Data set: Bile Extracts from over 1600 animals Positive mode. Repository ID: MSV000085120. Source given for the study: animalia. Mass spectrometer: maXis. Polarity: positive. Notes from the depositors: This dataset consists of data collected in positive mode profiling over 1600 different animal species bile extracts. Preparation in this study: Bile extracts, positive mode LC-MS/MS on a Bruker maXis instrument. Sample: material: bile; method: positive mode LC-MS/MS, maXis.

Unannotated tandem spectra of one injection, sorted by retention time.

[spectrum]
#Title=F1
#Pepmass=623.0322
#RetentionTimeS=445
ProductMz	Height
226.9451	59
287.9527	70
289.9414	175
309.9608	55
311.9523	63
329.9538	58
331.9550	156
333.9419	98
349.9687	58
351.9446	93
352.9438	72
353.9576	84
393.9725	259
413.9738	142
414.9615	57
415.9735	201
416.9644	70
455.9876	247
457.9787	66
475.9889	268
477.9226	61
477.9844	475
478.9437	59
540.0056	1000
541.0104	104
558.0154	379
559.0164	67
623.0345	972

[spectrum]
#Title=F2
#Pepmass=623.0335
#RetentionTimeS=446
ProductMz	Height
204.9746	55
226.9517	57
269.9441	62
289.9421	115
290.9347	60
309.9531	58
311.9453	62
329.9577	53
331.9550	133
333.9445	57
351.9527	82
352.9455	58
373.9688	52
393.9711	365
394.9660	51
395.9622	72
413.9790	144
415.9735	174
416.9473	53
455.9868	269
457.9806	63
475.9942	269
477.9859	471
478.9894	86
540.0073	1000
541.0003	149
558.0150	382
623.0329	973

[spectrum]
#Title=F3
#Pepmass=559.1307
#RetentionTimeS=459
ProductMz	Height
149.0192	10
162.0608	14
216.9259	10
227.0372	13
301.0466	14
357.0634	11
559.1301	1000

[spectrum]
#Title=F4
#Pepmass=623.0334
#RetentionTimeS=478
ProductMz	Height
184.0690	55
208.9521	53
226.9525	82
248.9858	67
270.0085	49
289.9458	153
290.9332	87
292.9265	53
311.9457	53
329.9518	63
331.9566	155
351.9562	104
353.9538	69
393.9708	266
413.9723	164
415.9705	156
455.9891	181
457.9765	55
475.9955	201
477.9873	378
494.0104	61
519.9998	57
539.9164	54
540.0061	1000
541.0090	172
558.0190	345
559.0028	60
623.0311	935

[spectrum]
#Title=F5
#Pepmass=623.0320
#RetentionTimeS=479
ProductMz	Height
125.9896	63
269.9380	96
289.9375	76
290.9315	81
329.9592	79
331.9597	211
333.9521	62
349.9609	57
351.9604	59
352.9388	91
371.9617	64
373.9624	60
393.9073	82
393.9706	295
411.9853	62
413.9785	132
415.9711	234
455.9863	270
457.9837	106
476.0007	292
476.9930	61
477.9884	539
478.9805	89
493.9907	81
540.0067	1000
541.0043	142
558.0189	315
623.0266	982

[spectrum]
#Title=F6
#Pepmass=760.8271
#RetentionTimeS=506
ProductMz	Height
158.9622	89
184.0737	1000
200.9550	250
216.9246	185
218.9253	77
226.9545	503
228.9581	47
294.8293	58
294.9411	82
311.9707	55
336.9323	65
352.9089	98
354.8955	53
420.8965	85
430.9234	66
556.8729	50
656.7810	47

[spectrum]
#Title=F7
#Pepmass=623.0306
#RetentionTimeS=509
ProductMz	Height
158.9647	155
200.9516	103
216.9217	106
226.9534	208
269.9285	70
289.9457	107
291.9466	75
331.9525	207
349.9690	82
351.9574	97
352.9041	84
353.9603	115
371.9706	71
373.9572	77
391.9785	131
393.9722	332
413.9799	295
415.9777	256
455.9812	297
457.9832	154
475.9912	306
477.9841	361
478.9820	68
540.0041	1000
541.0118	157
557.9654	131
558.0149	276
623.0369	825

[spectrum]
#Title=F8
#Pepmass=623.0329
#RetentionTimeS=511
ProductMz	Height
158.9636	82
200.9535	103
216.9278	164
226.9505	80
229.9848	61
268.9930	93
289.9394	116
290.9253	83
291.9246	62
331.9403	117
333.9415	60
349.9717	59
351.9491	102
393.9091	69
393.9596	109
393.9762	107
413.9094	70
413.9708	241
415.9768	188
416.9485	95
455.9966	168
475.9960	163
477.9901	392
540.0027	960
540.9803	63
541.0215	103
558.0175	242
623.0331	1000

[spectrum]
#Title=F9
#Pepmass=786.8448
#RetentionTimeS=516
ProductMz	Height
98.9178	61
135.0066	86
158.9686	91
174.9389	89
174.9615	101
184.0735	1000
200.9564	254
218.9164	64
226.9528	243
232.9122	73
242.9206	62
242.9430	198
243.9449	139
243.9853	56
244.9781	67
245.9847	83
270.9800	94
310.8065	100
310.9311	266
311.9174	60
336.9162	85
352.9039	79
378.9114	290
426.7958	55
446.8373	65
446.8927	117
510.8211	70
598.8718	63

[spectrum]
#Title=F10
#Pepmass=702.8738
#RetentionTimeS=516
ProductMz	Height
158.9642	207
184.0738	328
185.0759	79
200.9529	132
223.0691	46
226.9528	1000
270.9731	49
294.8685	54
297.0732	54
299.0633	51
355.0221	77
355.0712	43
356.0757	64
359.0275	97
359.9985	46
362.8520	82
362.8874	67
362.9244	107
363.8500	50
371.1173	46
372.1053	62
373.0892	47
428.8694	45
429.0859	52
430.8334	50
430.8782	46
430.9073	53
500.8261	66

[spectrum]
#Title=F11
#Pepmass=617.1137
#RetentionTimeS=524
ProductMz	Height
158.9693	81
203.9057	54
218.9277	74
226.9372	54
226.9590	95
270.9858	91
271.9263	55
301.0623	77
617.1149	1000

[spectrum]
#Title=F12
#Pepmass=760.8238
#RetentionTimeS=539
ProductMz	Height
158.9608	241
177.0687	51
184.0760	388
200.9504	328
216.9294	477
218.9083	151
223.8734	50
226.9476	1000
264.9492	67
270.9754	54
284.8081	112
284.9160	81
286.0395	55
294.9438	104
320.8744	61
321.8769	88
336.9189	59
350.9842	61
352.8829	185
352.9230	102
354.8686	85
354.9014	53
354.9503	56
357.1452	70
420.8860	101
484.7841	50
678.7112	54
758.3604	63

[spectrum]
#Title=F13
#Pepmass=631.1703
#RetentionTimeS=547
ProductMz	Height
158.9649	320
184.8801	52
190.9332	73
200.9527	78
216.9174	64
218.9204	61
226.8670	73
226.9503	1000
291.1123	56
292.8603	53
294.8625	92
310.8322	71
312.8391	50
358.8486	71
631.1655	439

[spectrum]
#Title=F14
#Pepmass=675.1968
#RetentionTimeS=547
ProductMz	Height
135.0054	41
200.9527	1000
216.9252	116
226.9482	58
268.8656	41
336.9296	140
404.9123	70
675.1962	269

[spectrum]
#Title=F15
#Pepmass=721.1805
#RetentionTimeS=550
ProductMz	Height
107.9596	57
135.0002	63
158.9659	123
174.9294	39
174.9582	113
175.0307	42
176.9908	53
184.8934	52
200.9524	322
216.9290	141
218.9145	40
226.9494	311
242.9421	120
244.9750	98
253.8766	43
256.9746	48
301.0564	40
310.9201	138
312.8288	58
321.8682	42
321.8906	44
359.0330	39
378.8654	38
378.9013	104
379.8233	42
380.0158	45
448.9184	51
721.1812	1000

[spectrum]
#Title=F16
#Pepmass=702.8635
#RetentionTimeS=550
ProductMz	Height
158.9646	156
174.9527	46
200.9531	145
216.9241	57
226.9520	1000

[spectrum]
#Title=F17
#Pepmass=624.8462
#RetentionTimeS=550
ProductMz	Height
158.9634	70
200.9524	124
216.9228	178
218.9221	123
226.9468	198
331.9440	47
413.9780	42
415.9607	44
476.0016	62
477.9897	102
539.9316	57
539.9948	142
621.8779	51
622.0270	1000
623.0247	240

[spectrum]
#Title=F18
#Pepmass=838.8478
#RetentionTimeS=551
ProductMz	Height
158.9674	172
168.0120	40
184.0724	48
200.9525	182
216.9312	57
218.9085	64
226.8886	53
226.9501	1000
227.9521	118
270.9720	67
292.9611	46
294.9457	91
362.8507	51
362.9236	335
430.9159	156
638.8840	42
654.6143	43
778.6122	47
837.2023	49

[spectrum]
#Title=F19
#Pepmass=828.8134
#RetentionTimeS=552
ProductMz	Height
135.0067	87
158.9656	349
200.9511	173
216.9249	357
218.9155	74
226.9503	1000
244.9198	46
285.0031	57
294.9447	56
336.9284	73
352.8940	197
354.0411	61
362.9076	74
362.9353	124
378.9301	46
420.8645	92
420.8950	193
430.9211	55
496.9046	48

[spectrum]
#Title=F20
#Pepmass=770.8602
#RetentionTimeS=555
ProductMz	Height
158.9654	321
200.9109	51
200.9544	130
216.9230	72
218.9152	50
226.9510	1000
227.9579	82
228.9387	53
234.9138	41
270.9557	40
270.9822	41
294.9197	74
310.9223	50
336.9265	63
362.9272	109
430.8491	40
430.9029	47

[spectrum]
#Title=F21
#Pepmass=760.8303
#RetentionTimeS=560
ProductMz	Height
135.0055	54
158.9657	285
174.9887	49
200.9529	154
201.9631	54
216.9249	537
218.9082	108
218.9752	41
226.9007	55
226.9528	1000
270.9763	60
284.9052	61
294.9378	105
297.9874	42
334.9218	42
352.9001	140
354.8356	50
354.8708	47
354.8951	64
362.9183	100
382.8452	47
420.8964	81
421.8815	64

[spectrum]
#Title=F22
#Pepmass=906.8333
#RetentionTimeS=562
ProductMz	Height
135.0060	51
158.9634	149
200.9576	146
216.9269	63
226.9526	1000
227.9621	61
242.9420	46
270.9747	53
294.9094	58
294.9438	125
336.9328	125
362.8720	79
362.9244	232
430.9109	298
498.9010	84
566.8834	45

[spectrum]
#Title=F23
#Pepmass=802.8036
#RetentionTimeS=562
ProductMz	Height
158.9605	119
159.9041	48
200.9212	55
200.9515	405
216.8996	57
216.9269	52
218.9228	96
226.8976	56
226.9493	1000
227.9584	57
258.8992	47
260.9591	64
270.9835	64
294.9246	115
310.9158	67
324.9014	50
326.8971	66
328.9299	50
336.9371	88
362.9240	124
378.9196	52
394.8868	92
395.7968	48
395.9039	52
404.9075	48
420.8829	82
430.8373	47
430.9178	74

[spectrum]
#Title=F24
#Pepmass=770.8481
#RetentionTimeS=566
ProductMz	Height
158.9656	270
200.9545	88
226.9498	1000
227.9547	52
294.9482	47
362.9230	174
430.9124	45

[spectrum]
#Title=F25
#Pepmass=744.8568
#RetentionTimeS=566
ProductMz	Height
135.0008	82
158.9614	65
200.9521	1000
216.9211	93
226.9518	203
270.9606	68
270.9826	112
336.9209	174
352.8917	44
404.9017	83

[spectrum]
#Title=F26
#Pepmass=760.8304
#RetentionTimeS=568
ProductMz	Height
116.0467	41
158.9613	327
200.9585	174
216.9210	551
218.8889	55
218.9211	189
226.9527	1000
227.9524	62
228.9578	67
284.7737	42
285.0003	52
286.9646	52
294.9311	77
336.9305	60
352.8546	55
352.8966	187
362.9218	128
420.8812	109
430.9059	63
486.8980	41
498.9036	87
546.8608	45

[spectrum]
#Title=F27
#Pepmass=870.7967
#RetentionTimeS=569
ProductMz	Height
132.9926	55
135.0042	66
158.9648	207
200.9529	520
216.9195	115
218.9266	60
226.9526	1000
227.9568	104
252.8803	56
256.9641	63
270.9856	117
326.8898	74
336.9262	113
362.8780	105
362.9275	243
364.9070	53
394.8580	85
394.8916	192
422.8534	63
430.8790	108
462.8829	145
463.8930	51
483.9616	68
498.9223	50
573.8434	50
600.8636	50

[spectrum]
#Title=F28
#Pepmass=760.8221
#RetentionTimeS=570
ProductMz	Height
158.9602	150
167.0478	40
184.0744	48
200.9483	178
216.8558	41
216.8902	54
216.9228	590
217.8982	44
218.9201	133
219.9157	41
226.9072	99
226.9507	1000
227.9574	62
230.0184	43
286.0146	51
286.0508	46
298.0232	42
308.9435	45
336.9265	97
352.8912	168
354.9044	69
362.9271	119
420.8926	139
430.9103	86
488.8580	48
553.4366	41

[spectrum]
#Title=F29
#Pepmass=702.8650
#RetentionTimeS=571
ProductMz	Height
158.9661	151
216.9256	42
226.9527	1000
294.9305	53
362.9224	70

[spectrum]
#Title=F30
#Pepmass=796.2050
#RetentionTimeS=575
ProductMz	Height
135.0032	152
158.9630	522
190.9752	85
200.9479	336
216.0215	108
216.9219	425
217.9132	120
218.9157	194
226.9509	1000
270.9465	85
270.9783	145
294.8555	83
294.9407	131
310.9323	115
320.8625	108
324.8386	88
336.9288	132
352.8883	219
354.8837	88
362.9261	83
370.8667	94
386.9008	85
388.8198	87
430.9388	93
460.8909	91
514.8969	116
673.4946	94
796.2026	876

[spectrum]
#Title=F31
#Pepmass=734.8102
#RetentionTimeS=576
ProductMz	Height
132.9922	77
135.0080	87
158.9630	151
162.0477	49
190.9252	99
200.9543	463
201.9552	62
211.0905	57
216.9231	109
226.9517	1000
227.9540	72
256.9584	56
258.0050	59
260.9052	90
268.9407	49
270.9736	107
294.9032	54
294.9388	62
326.8935	60
328.9139	49
336.9103	52
362.9062	125
394.8865	145
396.7249	57
412.9240	52
422.8720	50
430.9320	54
473.0048	53

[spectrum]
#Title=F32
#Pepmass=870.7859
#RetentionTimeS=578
ProductMz	Height
158.9681	247
190.9321	51
200.9537	444
216.9271	93
226.9220	119
226.9528	1000
244.9657	49
270.9786	149
294.9454	126
299.1346	46
301.2145	53
326.8980	118
336.9268	162
362.9325	183
373.2213	42
380.9680	51
394.8877	96
404.8984	56
406.9305	50
430.8987	101
462.8678	57
462.9115	48
472.9048	64
530.8580	60
598.8609	49
743.8455	42
796.7753	41

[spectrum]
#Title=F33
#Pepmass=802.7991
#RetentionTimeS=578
ProductMz	Height
134.0233	72
135.0070	149
158.9671	236
200.9520	518
216.9261	104
226.9542	1000
243.9414	74
268.9623	68
269.9969	48
270.9795	107
276.9367	52
294.9360	58
326.9030	92
328.9100	56
329.2401	48
336.9306	111
344.8669	63
352.9073	102
362.9250	129
392.7964	54
394.8857	76
404.9047	49
420.8641	58
430.8836	70
430.9215	106
472.9045	83
528.8947	51
558.8542	50

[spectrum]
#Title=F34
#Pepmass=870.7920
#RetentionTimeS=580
ProductMz	Height
135.0038	101
158.9626	156
200.9208	71
200.9534	345
202.9907	66
216.9247	170
226.9514	1000
265.9600	98
270.9789	203
294.9296	78
310.9294	74
326.8994	85
336.8996	83
336.9343	152
352.8890	98
362.9285	256
392.8413	61
394.8670	158
396.8850	70
404.9102	109
416.0014	56
420.9010	78
422.8879	63
430.9072	120
446.7881	68
472.9033	90
530.8560	89
532.8505	64

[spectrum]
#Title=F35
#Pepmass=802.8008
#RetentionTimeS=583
ProductMz	Height
106.9746	81
158.9612	149
160.9630	66
176.0369	54
190.9060	59
190.9333	106
200.9566	315
201.9535	77
202.9945	54
216.9247	86
218.9082	82
226.9513	1000
227.9453	70
270.9765	159
294.9414	141
320.8650	70
324.9194	72
336.9264	149
336.9715	58
342.8543	57
362.8826	54
362.9257	204
392.8850	88
394.8937	62
396.8802	75
396.9153	59
398.7751	59
430.9001	71

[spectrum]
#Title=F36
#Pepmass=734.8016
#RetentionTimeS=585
ProductMz	Height
134.9906	41
158.9675	285
159.9704	56
176.0100	43
190.9291	50
200.9512	383
216.9191	95
218.9233	71
226.9523	1000
228.9476	61
244.9695	66
260.9537	42
262.9480	45
270.9839	126
326.9007	82
362.9081	56
394.8857	73
426.8911	45

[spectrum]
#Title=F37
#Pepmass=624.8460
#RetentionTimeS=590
ProductMz	Height
135.0066	74
158.9647	271
200.9573	142
216.9236	255
218.9237	67
226.9147	63
226.9521	587
284.9136	43
288.9394	45
289.9389	45
311.2911	45
340.3400	45
420.8574	55
455.9830	62
475.9826	42
477.9929	109
540.0031	199
540.9883	45
558.0026	100
559.0339	47
559.5134	47
622.0291	1000
623.0338	227

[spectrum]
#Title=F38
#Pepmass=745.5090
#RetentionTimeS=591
ProductMz	Height
132.9773	43
135.0067	114
158.9646	107
200.9534	1000
216.8970	53
216.9225	171
226.9525	393
265.9748	53
270.9730	229
294.9385	43
321.9976	47
336.8864	76
336.9248	286
337.9400	57
404.9237	54
422.1793	52
472.8583	43
474.9337	121
685.4453	131
686.4482	100
687.4501	48

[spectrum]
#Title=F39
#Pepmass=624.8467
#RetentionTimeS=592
ProductMz	Height
158.9674	204
176.0469	43
200.9574	69
204.9743	53
212.9152	45
216.9242	402
218.9206	122
226.9515	422
289.9420	41
311.3000	75
340.3595	106
393.9669	49
413.9787	48
455.9766	41
475.9574	65
476.0063	63
477.9964	84
540.0040	150
541.0161	40
558.0207	63
559.5062	69
560.5183	69
621.8596	45
621.9235	73
622.0275	1000
623.0276	241

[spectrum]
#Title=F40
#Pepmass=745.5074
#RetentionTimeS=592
ProductMz	Height
135.0074	90
158.9722	57
200.8931	51
200.9523	1000
216.9241	89
226.9536	285
239.1005	51
269.9975	47
270.9400	50
270.9813	239
294.9351	72
336.8619	49
336.9245	297
404.8944	48
404.9267	62
685.4390	59

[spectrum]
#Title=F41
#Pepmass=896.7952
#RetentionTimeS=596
ProductMz	Height
135.0049	110
158.9656	243
158.9919	66
200.9553	187
216.9263	493
218.9210	145
226.9501	1000
230.1311	60
270.9777	78
284.9294	53
286.9048	69
336.9247	86
352.8210	58
352.8989	270
354.9063	78
362.9257	344
404.9209	81
420.8683	248
422.8929	216
430.9182	242
435.1082	55
472.8760	57
474.9390	57
488.8726	102
498.9111	86
556.8599	127
559.5217	79
624.8404	76

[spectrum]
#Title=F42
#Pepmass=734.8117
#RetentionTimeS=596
ProductMz	Height
135.0044	52
158.9642	301
200.9571	231
216.9116	89
218.9227	52
226.8655	47
226.9539	1000
227.9585	51
244.9858	64
270.9402	52
270.9763	112
294.8989	43
294.9420	135
328.9125	53
336.9287	86
362.8784	71
362.9290	51
396.8845	41
404.9168	83
464.9007	56
551.3325	70

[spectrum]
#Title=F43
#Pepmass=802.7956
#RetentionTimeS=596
ProductMz	Height
135.0048	152
158.9590	82
184.0730	64
200.9525	307
202.9916	47
216.9182	67
218.9232	44
226.9512	1000
227.9524	59
256.9593	46
258.9167	74
268.9424	42
270.9836	78
294.9305	111
310.9196	54
326.9023	46
328.8951	64
336.8175	46
336.9107	54
336.9294	62
362.8896	48
362.9334	105
446.9126	53
556.8420	40
624.8584	41

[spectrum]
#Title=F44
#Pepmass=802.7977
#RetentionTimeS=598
ProductMz	Height
158.9639	171
162.0582	57
200.9526	309
216.9270	141
226.9515	1000
227.9530	86
258.9102	88
260.9550	52
270.9731	113
278.8564	46
294.9378	64
309.0641	49
326.8926	76
336.9289	95
362.9267	234
404.8925	49
420.9061	56
430.8916	54
433.0103	43
462.8516	48
550.9510	43
669.0096	43

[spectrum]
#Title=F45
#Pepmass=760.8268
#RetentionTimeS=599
ProductMz	Height
158.9691	136
175.0314	41
200.9535	114
216.9209	543
218.9233	122
225.0288	42
226.9487	1000
227.9554	67
270.9759	45
284.9169	48
286.9185	42
294.9390	124
336.9291	98
352.8988	89
354.8859	62
420.8806	97
488.8676	41

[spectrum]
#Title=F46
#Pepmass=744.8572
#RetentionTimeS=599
ProductMz	Height
134.9964	87
158.9559	90
200.9525	1000
213.0056	41
216.9093	56
216.9272	46
218.9296	51
226.9535	414
243.9365	43
268.9138	47
269.9914	66
270.9781	221
276.9568	55
312.0399	41
336.9273	296
342.0491	43
404.9013	151

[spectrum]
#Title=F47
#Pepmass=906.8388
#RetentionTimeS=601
ProductMz	Height
135.0056	49
158.9666	94
200.9569	64
226.9541	1000
294.9397	114
362.9283	415
363.9321	41
430.9182	285
498.9086	140
566.8883	72

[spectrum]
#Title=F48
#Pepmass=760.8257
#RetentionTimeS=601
ProductMz	Height
135.0061	49
158.9696	246
200.9492	192
216.9245	520
218.9196	225
226.9128	96
226.9533	1000
284.8994	82
294.9433	55
336.9267	57
352.9012	218
354.8975	93
362.9408	100
369.8837	44
420.8848	165
421.9168	55
422.8671	70
488.8600	42
691.5244	59

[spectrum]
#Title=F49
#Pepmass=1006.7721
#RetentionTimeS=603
ProductMz	Height
158.9667	299
200.9511	151
216.9234	118
226.9541	1000
243.9411	92
256.9585	72
270.9837	104
294.9337	118
336.9266	161
352.8936	95
362.9053	151
362.9320	268
394.8858	81
404.9174	108
420.8944	76
430.9155	341
460.8680	58
462.8767	87
498.8815	96
530.8168	94
530.8612	96
540.8887	81
598.8309	75
599.8735	66
600.8788	94
676.8666	65
736.8584	74
869.2231	86

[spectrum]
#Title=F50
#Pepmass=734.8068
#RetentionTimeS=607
ProductMz	Height
132.9875	72
134.9931	65
135.0084	161
158.9650	408
200.9506	441
216.8627	52
216.9184	131
226.9505	1000
227.9497	121
256.9741	59
259.0030	49
270.9819	112
288.1729	48
294.9454	96
326.8977	87
336.9260	69
352.8861	78
362.8743	48
362.9265	209
394.8914	80
396.8767	49
420.8980	49
421.9558	49
430.9126	92
691.4313	59

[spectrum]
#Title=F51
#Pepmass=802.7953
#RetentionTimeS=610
ProductMz	Height
135.0060	81
158.9652	257
176.0641	73
200.9571	160
226.8969	55
226.9515	1000
227.9581	220
228.9490	58
250.1559	44
269.9928	58
270.9797	162
294.9308	74
326.8895	103
336.9254	69
362.8703	40
362.9316	155
392.8643	58
420.8888	65
430.8898	97
498.8896	42
556.8818	43
